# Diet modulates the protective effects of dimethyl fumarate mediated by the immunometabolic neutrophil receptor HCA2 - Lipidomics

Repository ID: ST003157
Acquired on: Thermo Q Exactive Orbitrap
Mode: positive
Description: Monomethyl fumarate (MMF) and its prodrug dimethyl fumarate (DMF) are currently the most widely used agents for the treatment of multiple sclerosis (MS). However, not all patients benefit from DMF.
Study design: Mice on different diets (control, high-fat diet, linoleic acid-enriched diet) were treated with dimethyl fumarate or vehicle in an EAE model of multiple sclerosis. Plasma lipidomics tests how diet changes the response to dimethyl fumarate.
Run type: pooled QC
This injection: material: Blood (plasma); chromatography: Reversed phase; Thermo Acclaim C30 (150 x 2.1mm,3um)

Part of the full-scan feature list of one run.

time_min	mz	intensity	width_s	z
1.59	353.227	1.7e6	17	-
1.59	464.280	1.0e6	11	-
1.59	389.155	9.9e5	16	-
1.59	369.201	7.6e5	15	-
1.59	335.146	7.5e5	11	-
1.59	605.122	6.9e5	12	-
1.59	405.128	5.6e5	8	-
1.59	500.301	5.0e5	11	-
1.59	552.326	4.9e5	13	-
1.59	310.233	4.7e5	8	-
1.59	871.335	4.1e5	15	-
1.59	612.060	2.9e5	8	-
1.59	641.077	2.9e5	11	-
1.63	289.105	1.1e6	13	1
1.63	536.331	6.3e5	18	-
1.63	587.151	4.8e5	12	-
1.63	655.752	3.6e5	11	-
1.63	651.130	2.7e5	17	-
1.65	538.347	7.0e5	15	1
1.65	603.125	6.6e5	10	-
1.65	586.190	6.0e5	12	-
1.65	589.148	4.8e5	12	-
1.65	301.096	3.6e5	10	-
1.69	582.196	2.6e6	12	1
1.69	316.163	1.8e6	10	1
1.69	368.277	4.7e5	10	-
1.69	620.169	3.9e5	10	-
1.69	264.194	3.8e5	10	-
1.69	453.164	3.4e5	8	-
1.69	845.858	3.0e5	13	-
1.69	734.385	3.0e5	12	-
1.69	739.340	3.0e5	7	-
1.69	769.443	2.8e5	18	-
1.69	435.211	2.8e5	12	-
1.69	611.312	2.8e5	9	-
1.69	583.251	2.7e5	13	-
1.69	720.009	2.6e5	32	-
1.69	934.244	2.5e5	11	-
1.69	618.172	2.4e5	12	-
1.69	607.119	2.4e5	8	-
1.69	907.562	2.4e5	8	-
1.73	344.277	2.8e6	10	1
1.73	409.253	2.1e6	12	1
1.73	425.227	1.6e6	12	1
1.73	753.471	6.9e5	24	-
1.73	343.293	6.2e5	9	-
1.73	761.323	5.7e5	13	1
1.73	513.274	4.6e5	7	-
1.73	560.330	3.6e5	45	1
1.73	542.318	3.5e5	12	-
1.73	944.602	2.6e5	18	-
1.73	697.124	2.3e5	11	-
1.76	358.198	9.1e5	9	1
1.76	365.275	3.8e5	9	-
1.76	704.041	3.0e5	34	-
1.76	445.229	2.7e5	9	-
1.76	411.269	2.6e5	18	-
1.76	381.248	2.5e5	7	-
1.76	833.527	2.4e5	18	-
1.76	877.555	2.3e5	22	-
1.79	462.255	3.3e6	13	1
1.79	478.229	1.6e6	13	1
1.79	379.128	1.2e6	9	1
1.79	676.195	1.2e6	13	1
1.79	272.256	7.0e5	11	1
1.79	422.263	4.9e5	13	1
1.79	665.095	2.3e5	14	-
1.81	674.198	9.4e5	13	1
1.81	403.182	3.1e5	10	-
1.81	304.297	2.6e5	10	-
1.81	904.895	2.4e5	24	-
1.85	540.362	5.7e5	12	1
1.85	355.260	3.8e5	12	-
1.85	394.292	3.5e5	10	-
1.85	834.536	3.4e5	28	-
1.85	812.522	3.0e5	34	-
1.87	370.292	1.0e6	12	1
1.87	857.050	3.9e5	16	-
1.87	679.770	2.5e5	16	-
1.90	466.289	6.2e5	13	1
1.90	337.232	2.9e5	12	-
1.93	335.216	2.1e6	9	1
1.93	351.190	1.3e6	11	1
1.93	768.197	5.1e5	12	1
1.93	415.201	2.5e5	8	-
1.96	396.307	3.3e5	12	1
1.96	413.284	3.0e5	12	-
1.96	766.199	2.5e5	15	-
2.00	439.274	1.9e6	10	-
2.11	305.245	6.8e5	9	1
2.11	536.331	4.0e5	15	-
2.11	389.970	2.8e5	42	-
2.14	514.288	3.7e5	15	-
2.14	588.302	3.2e5	12	1
2.16	564.303	1.8e6	12	1
2.20	542.321	1.2e7	12	1
2.20	455.270	6.9e6	12	1
2.20	372.308	2.8e6	12	1
2.20	394.329	1.3e6	14	1
2.20	580.276	5.5e5	12	-
2.20	505.229	5.1e5	12	-
2.20	878.563	4.4e5	34	-
2.20	524.310	2.4e5	10	-
2.22	492.306	1.4e6	19	1
2.22	901.078	3.9e5	8	-
2.22	861.204	2.5e5	15	-
2.22	914.064	2.4e5	12	-
2.22	890.555	2.4e5	15	-
2.27	540.303	6.2e6	13	1
2.27	556.276	1.8e6	11	1
2.27	500.310	1.4e6	11	1
2.27	755.467	7.5e5	15	-
2.27	300.288	5.6e5	8	-
2.27	835.038	4.8e5	11	-
2.27	766.979	4.6e5	8	-
2.27	383.202	4.5e5	8	-
2.27	858.779	4.0e5	11	-
2.27	875.879	3.9e5	6	-
2.27	813.025	3.8e5	11	-
2.27	765.465	3.7e5	11	-
2.27	857.269	3.6e5	8	-
2.27	361.271	3.6e5	13	-
2.27	889.885	3.6e5	9	-
2.27	756.226	2.6e5	11	-
2.29	490.287	1.2e7	12	1
2.29	450.295	3.2e6	11	1
2.29	506.261	2.9e6	11	1
2.29	431.214	2.8e6	11	1
2.29	481.229	2.1e6	11	-
2.29	739.492	1.7e6	16	1
2.29	935.606	1.5e6	9	-
2.29	985.616	1.4e6	11	-
2.29	1007.600	1.3e6	9	-
2.29	506.321	9.7e5	11	-
2.29	924.563	6.1e5	11	1
2.29	885.225	5.2e5	11	-
2.29	905.231	3.7e5	12	-
2.29	825.851	3.1e5	11	-
2.29	923.090	3.1e5	12	-
2.29	790.511	2.7e5	11	-
2.34	957.586	2.2e6	11	1
2.34	603.289	1.9e6	8	-
2.34	398.323	1.9e6	14	-
2.34	471.264	1.3e6	11	-
2.34	621.299	1.2e6	11	-
2.34	880.792	5.9e5	9	-
2.34	919.907	4.9e5	11	-
2.34	913.814	4.8e5	7	-
2.34	530.320	3.6e5	9	-
2.38	516.302	1.1e7	13	1
2.38	983.600	2.7e6	11	1
2.38	532.276	2.5e6	10	-
2.38	1033.617	2.5e6	7	-
2.38	961.618	2.0e6	7	1
2.38	1058.620	1.5e6	8	-
2.38	884.886	1.0e6	8	-
2.38	839.856	8.3e5	8	3
2.38	924.818	7.7e5	11	2
2.38	811.175	6.9e5	8	-
2.38	936.325	6.8e5	11	-
2.38	256.298	3.2e5	16	-
2.41	1083.631	6.7e6	10	-
2.41	550.325	4.7e6	13	-
2.41	1009.616	4.7e6	10	1
2.41	606.291	4.6e6	13	1
2.41	476.310	4.6e6	13	-
2.41	457.229	3.8e6	7	-
2.41	531.244	3.7e6	13	-
2.41	1011.633	2.7e6	7	1
2.41	913.231	1.5e6	7	-
2.45	1035.632	9.0e6	10	1
2.45	1135.663	7.9e6	7	1
2.45	1133.647	7.9e6	10	1
2.45	987.634	7.7e6	7	1
2.45	512.331	6.4e6	13	-
2.45	1059.630	5.7e6	13	1
2.45	898.891	9.3e5	13	-
2.50	507.245	3.9e6	13	-
2.50	526.289	2.8e6	12	-
2.50	898.556	2.4e6	10	-
2.50	869.542	1.8e6	10	-
2.50	870.547	1.7e6	8	-
2.55	1604.977	4.4e6	16	1
2.55	582.292	3.9e6	18	-
2.60	1629.981	3.6e6	11	-
2.64	1333.816	6.3e6	8	-
2.64	1583.992	4.2e6	8	-
2.68	1580.978	9.9e6	14	1
2.68	1321.814	5.5e6	8	-
2.68	903.814	2.1e6	22	-
2.71	520.296	8.6e6	16	-
2.71	1001.650	5.3e6	10	-
2.71	1077.619	4.3e6	18	1
2.71	1050.650	2.1e6	8	-
2.74	478.289	8.7e6	12	1
2.74	974.599	5.4e6	8	1
2.74	1062.150	4.1e6	10	-
2.74	997.617	2.1e6	11	-
2.77	483.245	1.1e7	13	1
2.77	558.291	6.8e6	12	1
2.77	399.206	3.4e6	7	-
2.77	789.497	2.4e6	17	-
2.77	881.800	1.9e6	7	-
2.77	1027.664	1.6e6	9	-
2.81	949.255	1.2e6	13	-
2.81	881.549	1.0e6	13	-
2.84	712.200	3.2e6	15	-
2.84	1111.659	3.0e6	9	1
2.84	744.968	2.5e6	18	-
2.84	811.258	1.8e6	10	-
2.84	701.695	1.8e6	12	-
2.84	679.180	1.7e6	18	-
2.84	732.468	1.6e6	10	3
2.84	615.400	1.4e6	11	-
2.84	844.526	1.3e6	11	-
2.84	718.463	1.1e6	13	-
2.84	530.317	1.0e6	7	-
2.86	756.476	3.1e6	16	-
2.86	789.244	2.6e6	15	-
2.86	1113.676	2.6e6	13	1
2.86	800.502	2.6e6	13	-
2.86	822.515	2.3e6	11	-
2.86	915.321	1.3e6	9	-
2.86	858.779	1.2e6	10	-
2.86	978.269	1.0e6	13	-
2.86	1105.636	8.9e5	11	-
2.89	1091.693	4.8e6	14	1
2.89	400.339	4.4e6	14	-
2.89	766.981	3.5e6	15	2
2.89	1115.693	3.3e6	9	1
2.89	733.962	3.2e6	26	2
2.89	987.950	3.1e6	24	-
2.89	756.225	3.0e6	26	1
2.89	689.936	2.3e6	13	2
2.89	901.576	2.2e6	14	-
2.89	584.307	2.1e6	11	-
2.89	835.522	2.0e6	12	-
2.89	718.128	1.7e6	13	-
2.89	919.906	1.5e6	10	-
2.89	806.171	1.5e6	13	-
2.89	703.117	1.3e6	13	-
2.89	1031.307	1.2e6	13	3
2.89	905.233	1.1e6	8	-
2.89	823.271	1.1e6	13	-
2.89	309.276	9.3e5	13	-
2.94	592.333	9.8e6	9	1
2.94	958.265	6.5e6	20	3
2.94	855.203	5.8e6	32	3
2.94	534.291	5.8e6	12	1
2.94	811.846	4.4e6	19	-
2.94	767.232	4.3e6	26	-
2.94	778.239	4.1e6	16	-
2.94	745.470	4.0e6	19	-
2.94	987.614	4.0e6	14	-
2.94	745.219	3.9e6	19	-
2.94	886.231	3.7e6	23	3
2.94	723.207	3.5e6	19	2
2.94	701.194	3.5e6	14	-
2.94	528.341	3.5e6	12	-
2.94	509.260	3.1e6	11	-
2.94	914.086	3.1e6	11	-
2.94	935.594	3.0e6	11	-
2.94	711.950	3.0e6	25	2
2.94	688.442	2.6e6	13	3
2.94	690.188	2.6e6	26	-
2.94	673.767	2.4e6	14	3
2.94	1137.676	2.2e6	11	1
2.94	788.994	2.1e6	16	-
2.94	755.975	2.1e6	16	-
2.94	1001.956	2.0e6	13	3
2.94	963.932	1.9e6	16	-
2.94	789.999	1.8e6	15	-
2.94	916.250	1.8e6	9	-
2.94	533.260	1.7e6	9	-
2.94	712.702	1.6e6	17	-
2.94	992.614	1.3e6	13	-
2.94	948.920	1.0e6	13	-
2.94	861.207	8.9e5	11	-
2.94	959.113	8.0e5	9	-
2.99	899.229	8.9e6	20	3
2.99	869.878	8.7e6	22	3
2.99	913.904	7.7e6	17	3
2.99	459.245	7.4e6	26	1
2.99	840.528	6.6e6	24	1
2.99	811.511	6.4e6	37	-
2.99	928.580	5.8e6	24	3
2.99	943.255	5.5e6	19	3
2.99	847.544	4.5e6	15	2
2.99	891.570	4.3e6	14	2
2.99	871.219	4.1e6	25	3
2.99	778.490	3.7e6	19	2
2.99	972.607	3.1e6	35	3
2.99	644.417	2.9e6	9	3
2.99	915.916	2.8e6	22	-
2.99	700.943	2.6e6	22	-
2.99	957.609	2.4e6	11	2
2.99	659.092	2.1e6	20	3
2.99	615.067	1.9e6	12	-
2.99	630.077	1.8e6	24	-
2.99	890.890	1.7e6	14	-
2.99	820.176	1.5e6	12	3
3.04	884.554	8.2e6	27	3
3.04	825.852	5.0e6	35	-
3.04	723.458	4.8e6	17	-
3.04	869.559	4.1e6	17	2
3.04	825.531	2.8e6	14	-
3.04	803.518	2.4e6	32	-
3.04	879.214	2.2e6	27	-
3.04	1230.262	1.7e6	20	-
3.09	1486.997	1.0e7	11	-
3.09	496.367	8.3e6	14	-
3.09	1029.622	3.4e6	14	-
3.09	797.171	3.1e6	27	-
3.15	1261.313	4.2e6	8	-
3.15	812.517	2.2e6	35	-
3.15	768.492	2.2e6	41	-
3.15	827.865	2.0e6	27	-
3.15	849.862	2.0e6	30	-
3.15	738.469	1.9e6	20	-
3.18	1534.993	8.2e6	8	1
3.18	811.177	6.1e6	20	1
3.18	826.187	6.1e6	33	1
3.18	870.882	4.5e6	30	-
3.18	752.811	2.7e6	30	-
3.18	313.271	2.2e6	23	-
3.22	840.862	8.7e6	17	1
3.22	454.290	7.0e6	10	-
3.22	841.197	6.4e6	32	1
3.22	796.836	4.2e6	32	-
3.22	781.827	3.0e6	35	3
3.22	777.501	1.9e6	16	-
3.27	528.389	1.2e7	15	-
3.27	1561.010	7.8e6	8	-
3.27	747.816	4.7e6	13	-
3.27	511.386	2.7e6	10	-
3.27	1055.634	2.3e6	11	-
3.27	792.177	1.6e6	13	-
3.31	1072.723	1.1e7	10	1
3.31	1587.021	7.9e6	10	1
3.31	551.377	5.2e6	18	1
3.31	1024.657	5.0e6	16	2
3.31	767.151	2.3e6	13	-
3.31	651.091	1.5e6	16	-
3.31	1091.196	1.4e6	16	-
3.36	485.260	1.1e7	16	1
3.36	733.141	6.4e6	13	3
3.36	487.349	4.6e6	13	-
3.36	560.308	4.3e6	16	-
3.36	762.491	2.9e6	16	3
3.36	1069.185	2.3e6	10	-
3.36	763.495	2.1e6	10	-
3.36	892.534	1.8e6	13	2
3.36	901.581	1.8e6	19	2
3.39	689.115	1.2e7	16	3
3.39	540.362	9.2e6	10	1
3.39	1002.643	7.3e6	19	2
3.39	718.465	7.2e6	21	3
3.39	480.305	7.1e6	10	-
3.39	748.150	5.1e6	16	-
3.39	1091.695	3.4e6	13	-
3.39	1046.664	2.8e6	13	2
3.39	636.418	2.4e6	13	-
3.39	862.007	2.4e6	13	1
3.39	884.020	1.9e6	13	2
3.39	607.066	1.7e6	13	3
3.39	915.050	1.3e6	13	-
3.39	924.097	1.2e6	13	-
3.44	958.616	1.1e7	16	2
3.44	980.629	9.5e6	19	2
3.44	848.508	4.3e6	16	2
3.44	870.522	3.4e6	10	2
3.44	857.556	3.0e6	19	2
3.44	879.570	2.6e6	10	2
3.44	835.544	2.6e6	16	2
3.44	839.996	2.6e6	16	2
3.44	621.741	1.8e6	13	3
3.44	950.103	8.8e5	17	-
3.44	534.292	6.5e5	14	-
3.48	570.349	8.2e6	14	1
3.48	480.341	4.7e6	14	1
3.48	804.482	4.2e6	13	2
3.48	817.981	3.3e6	16	2
3.48	826.495	3.1e6	16	2
3.48	884.064	3.0e6	14	1
3.48	795.968	3.0e6	16	2
3.48	782.469	2.9e6	16	2
3.48	773.956	2.6e6	16	2
3.48	906.077	1.9e6	22	2
3.48	751.942	1.8e6	17	2
3.48	511.275	1.5e6	11	-
3.48	928.090	1.5e6	14	-
3.48	592.725	7.8e5	13	-
3.48	542.317	7.5e5	14	-
3.48	740.546	7.1e5	19	-
3.48	765.441	6.4e5	11	-
3.48	502.324	5.7e5	14	-
3.53	601.063	1.1e7	17	3
3.53	840.038	4.1e6	14	1
3.53	813.530	2.8e6	16	2
3.53	791.518	1.8e6	19	2
